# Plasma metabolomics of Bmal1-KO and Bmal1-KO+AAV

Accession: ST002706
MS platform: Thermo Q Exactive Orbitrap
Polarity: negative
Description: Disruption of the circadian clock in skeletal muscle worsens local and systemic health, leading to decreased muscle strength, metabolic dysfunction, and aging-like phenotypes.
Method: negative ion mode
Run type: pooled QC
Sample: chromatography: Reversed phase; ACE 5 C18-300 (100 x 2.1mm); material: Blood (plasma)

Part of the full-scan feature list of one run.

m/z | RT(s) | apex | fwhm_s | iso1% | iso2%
255.822 | 51 | 2.9e5 | 7 | - | -
164.927 | 52 | 2.2e5 | 9 | - | -
257.819 | 53 | 2.8e5 | 7 | - | -
198.936 | 54 | 2.6e5 | 71 | - | -
175.066 | 57 | 2.5e5 | 3 | 2 | 32
133.081 | 57 | 4.9e6 | 3 | 4 | -
91.059 | 57 | 3.1e6 | 3 | 3 | 1
201.068 | 57 | 1.9e6 | 3 | 5 | 1
191.039 | 57 | 7.0e5 | 3 | 4 | 34
185.094 | 57 | 6.5e5 | 3 | 4 | 1
169.057 | 57 | 3.6e5 | 2 | 4 | 34
166.069 | 57 | 2.8e5 | 3 | 8 | -
218.020 | 57 | 2.0e5 | 3 | 7 | 34
160.061 | 57 | 6.1e6 | 3 | 6 | 1
182.043 | 57 | 5.4e5 | 3 | 7 | -
289.151 | 57 | 3.5e5 | 2 | 8 | -
112.051 | 58 | 3.1e5 | 3 | 5 | -
178.978 | 60 | 4.2e5 | 70 | - | -
96.960 | 62 | 8.1e5 | 32 | - | -
267.047 | 66 | 7.1e6 | 3 | 10 | 8
289.029 | 66 | 1.5e6 | 3 | 9 | 8
132.012 | 66 | 2.2e5 | 3 | - | -
357.017 | 66 | 2.1e5 | 3 | 11 | 8
190.928 | 68 | 3.3e5 | 68 | - | -
184.059 | 70 | 3.3e5 | 3 | 7 | -
116.071 | 70 | 2.5e5 | 3 | 5 | -
180.973 | 71 | 3.7e5 | 51 | - | -
248.960 | 72 | 2.1e6 | 4 | 4 | -
152.978 | 72 | 4.2e5 | 4 | 2 | 41
112.985 | 73 | 3.4e7 | 4 | 2 | -
89.024 | 78 | 1.9e6 | 74 | 3 | 1
157.012 | 78 | 4.1e5 | 5 | 5 | 2
202.083 | 81 | 3.1e5 | 3 | 9 | -
146.938 | 84 | 3.0e5 | 69 | - | -
148.044 | 90 | 4.5e6 | 3 | 5 | 5
216.031 | 90 | 1.5e6 | 3 | 7 | 4
284.018 | 90 | 2.6e5 | 3 | 8 | 5
174.956 | 106 | 1.2e6 | 62 | - | -
158.978 | 106 | 3.5e5 | 62 | - | -
88.988 | 113 | 3.4e6 | 78 | 2 | -
128.035 | 117 | 5.7e5 | 3 | 6 | -
289.936 | 117 | 2.4e5 | 23 | - | -
280.989 | 119 | 6.4e5 | 2 | 8 | -
274.972 | 119 | 2.7e5 | 2 | - | -
213.001 | 119 | 1.5e6 | 2 | 7 | -
259.006 | 119 | 1.1e6 | 2 | 11 | -
89.024 | 121 | 1.2e6 | 1 | - | -
190.750 | 121 | 5.4e5 | 2 | - | -
191.294 | 121 | 1.4e6 | 3 | - | -
421.001 | 121 | 6.1e5 | 6 | - | -
641.020 | 121 | 2.0e5 | 3 | - | -
88.011 | 121 | 2.4e5 | 1 | - | -
635.007 | 121 | 2.3e5 | 3 | - | -
190.742 | 121 | 1.2e6 | 1 | - | -
190.792 | 121 | 5.3e5 | 2 | - | -
89.024 | 122 | 1.2e6 | 1 | - | -
191.019 | 122 | 9.0e8 | 5 | 7 | 2
173.009 | 122 | 1.1e7 | 5 | 7 | 2
88.987 | 122 | 2.7e6 | 1 | - | -
613.019 | 122 | 7.7e5 | 5 | 24 | -
435.957 | 122 | 7.1e5 | 6 | - | -
87.008 | 122 | 5.8e6 | 5 | - | -
85.028 | 122 | 2.6e6 | 4 | 4 | -
391.032 | 122 | 1.6e6 | 4 | - | -
619.037 | 122 | 1.3e6 | 6 | - | -
407.034 | 122 | 7.7e5 | 6 | - | -
154.999 | 122 | 5.9e5 | 4 | - | -
130.998 | 122 | 4.7e5 | 4 | - | -
111.009 | 122 | 4.1e7 | 4 | 6 | -
190.797 | 122 | 5.9e5 | 3 | - | -
390.036 | 122 | 3.8e5 | 4 | - | -
129.019 | 122 | 4.0e6 | 5 | 6 | -
194.026 | 122 | 9.9e5 | 4 | - | -
147.029 | 122 | 8.3e5 | 4 | - | -
405.028 | 122 | 2.0e7 | 6 | - | -
191.240 | 122 | 4.8e5 | 1 | - | -
620.041 | 122 | 3.0e5 | 4 | - | -
113.013 | 123 | 3.0e5 | 3 | - | -
234.983 | 123 | 2.3e5 | 7 | - | -
392.037 | 123 | 3.0e5 | 3 | - | -
406.031 | 123 | 2.8e6 | 6 | - | -
407.005 | 123 | 6.1e5 | 5 | - | -
436.964 | 123 | 4.9e5 | 6 | - | -
426.963 | 123 | 3.2e5 | 5 | - | -
288.986 | 123 | 2.0e5 | 4 | - | -
597.043 | 123 | 2.0e5 | 3 | - | -
101.024 | 123 | 2.3e5 | 3 | - | -
641.019 | 125 | 2.1e5 | 5 | - | -
427.010 | 125 | 7.5e5 | 9 | - | -
259.006 | 126 | 1.2e6 | 7 | 10 | -
213.001 | 126 | 1.5e6 | 7 | - | -
274.972 | 127 | 2.9e5 | 7 | 12 | -
280.989 | 128 | 6.7e5 | 10 | - | -
130.087 | 140 | 5.4e5 | 4 | 7 | -
198.074 | 140 | 4.6e5 | 3 | 7 | -
157.012 | 141 | 1.9e5 | 9 | 6 | -
265.078 | 144 | 8.7e5 | 3 | 10 | 3
102.027 | 144 | 7.3e5 | 3 | 5 | -
204.996 | 144 | 2.3e5 | 4 | - | -
121.044 | 144 | 9.1e7 | 3 | 5 | 1
